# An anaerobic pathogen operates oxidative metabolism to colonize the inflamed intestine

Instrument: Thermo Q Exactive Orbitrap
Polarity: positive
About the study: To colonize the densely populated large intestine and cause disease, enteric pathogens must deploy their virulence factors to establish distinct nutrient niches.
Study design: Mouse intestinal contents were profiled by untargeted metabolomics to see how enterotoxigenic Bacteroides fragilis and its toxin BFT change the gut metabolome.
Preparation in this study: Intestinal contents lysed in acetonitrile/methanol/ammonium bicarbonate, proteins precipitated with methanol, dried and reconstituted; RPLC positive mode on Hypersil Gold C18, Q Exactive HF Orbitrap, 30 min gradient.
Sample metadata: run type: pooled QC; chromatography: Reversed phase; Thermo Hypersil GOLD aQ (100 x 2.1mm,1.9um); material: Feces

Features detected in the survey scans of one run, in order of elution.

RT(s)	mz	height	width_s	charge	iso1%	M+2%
165	279.1012	1.1e6	6	1	9	-
165	322.1874	6.9e5	7	-	-	-
165	210.1256	6.6e5	6	-	-	-
165	419.2436	6.0e5	6	-	-	-
165	209.0923	3.7e5	6	-	-	-
165	579.2399	3.3e5	4	-	-	-
165	462.2196	3.3e5	6	-	-	-
167	127.1248	2.4e6	4	-	-	-
167	231.1341	2.2e6	7	1	11	-
167	129.1343	1.2e6	6	-	-	-
167	419.1776	8.7e5	6	1	17	-
167	109.0919	6.4e5	6	-	-	-
167	134.0812	4.8e5	87	-	-	-
167	196.1186	4.7e5	6	1	9	-
167	290.0694	4.4e5	6	-	-	-
168	318.1660	5.6e5	6	-	-	-
169	154.0500	1.6e6	6	-	-	-
169	113.9637	7.1e5	30	-	-	-
169	272.1240	7.0e5	6	-	-	-
169	81.5211	6.1e5	30	-	-	-
169	182.9854	5.3e5	192	-	-	-
169	290.1710	5.1e5	9	-	-	-
169	304.1503	4.3e5	9	-	-	-
171	334.1608	2.6e6	7	1	15	-
171	188.0683	1.6e6	6	-	-	-
171	131.0492	1.5e6	6	-	-	-
171	100.0759	1.5e6	6	-	-	-
171	331.1652	1.4e6	6	1	23	5
171	149.0598	1.1e6	6	-	-	-
171	375.1874	9.1e5	6	1	11	-
171	167.0833	8.5e5	6	-	-	-
171	107.0491	8.3e5	6	-	-	-
171	91.0544	6.4e5	6	-	-	-
171	289.0918	5.7e5	6	-	-	-
171	165.5462	4.4e5	6	-	-	-
171	166.6292	4.1e5	6	-	-	-
171	353.5364	3.8e5	6	-	-	-
172	288.1917	8.9e5	6	-	-	-
172	263.1174	6.3e5	7	-	-	-
172	382.1431	6.0e5	7	-	-	-
172	449.1882	5.9e5	10	-	-	-
172	285.1558	5.8e5	6	-	-	-
172	76.0395	5.5e5	126	-	-	-
172	257.1131	4.7e5	7	-	-	-
172	394.1269	4.6e5	9	-	-	-
174	187.1443	2.1e6	7	2	17	-
174	231.1453	1.3e6	6	-	-	-
174	260.0919	9.3e5	6	-	-	-
174	373.2810	8.9e5	7	1	23	-
174	426.2232	5.0e5	7	-	-	-
174	325.1506	4.2e5	6	-	-	-
174	384.1398	3.6e5	7	-	-	-
175	328.1393	5.4e5	18	1	17	-
175	291.1550	3.4e5	7	-	-	-
177	141.9588	7.7e5	155	-	-	-
177	451.1495	4.1e5	6	-	-	-
177	189.0692	3.7e5	12	-	-	-
177	368.1452	3.5e5	7	-	-	-
178	318.1660	9.3e5	6	-	-	-
178	290.1501	4.5e5	6	-	-	-
180	311.1238	1.2e6	6	1	13	-
180	324.1719	8.3e5	6	2	33	-
180	374.1978	7.0e5	6	1	10	-
180	398.1559	4.0e5	6	-	-	-
180	431.2012	3.8e5	6	-	-	-
181	304.1868	4.9e5	6	-	-	-
181	303.1664	4.0e5	6	1	14	-
183	200.0919	2.1e6	6	1	9	-
183	279.0977	1.6e6	8	1	12	-
183	187.1443	1.5e6	8	2	18	-
183	100.0759	1.2e6	6	-	-	-
183	213.1235	1.1e6	6	2	18	-
183	160.0970	8.7e5	8	-	-	-
183	224.0919	7.7e5	8	-	-	-
183	373.2810	5.1e5	8	-	-	-
184	118.0862	2.2e6	22	-	-	-
184	106.0863	5.8e5	55	-	-	-
184	204.0869	4.1e5	6	-	-	-
184	439.2189	3.5e5	6	1	24	-
186	315.1704	1.7e6	6	1	18	-
186	134.0813	5.0e5	420	1	18	-
186	376.1716	4.0e5	6	-	-	-
186	365.1458	3.5e5	6	-	-	-
187	336.1554	1.2e6	6	1	14	-
187	348.1767	5.2e5	11	1	17	-
187	361.0768	3.5e5	8	-	-	-
189	342.1297	5.1e5	12	1	16	-
189	151.0392	4.3e5	8	-	-	-
189	334.1608	3.9e5	6	-	-	-
190	113.9637	6.4e5	19	-	-	-
190	302.1713	5.3e5	8	-	-	-
190	219.0880	4.5e5	6	-	-	-
190	290.1712	4.2e5	12	1	14	-
192	295.1292	1.9e6	6	1	16	-
192	550.2724	6.4e5	6	-	-	-
192	481.5749	5.2e5	7	3	64	-
192	290.1601	4.1e5	6	-	-	-
193	256.1180	5.2e5	9	1	14	-
193	288.1919	3.3e5	6	-	-	-
193	238.1076	3.3e5	7	-	-	-
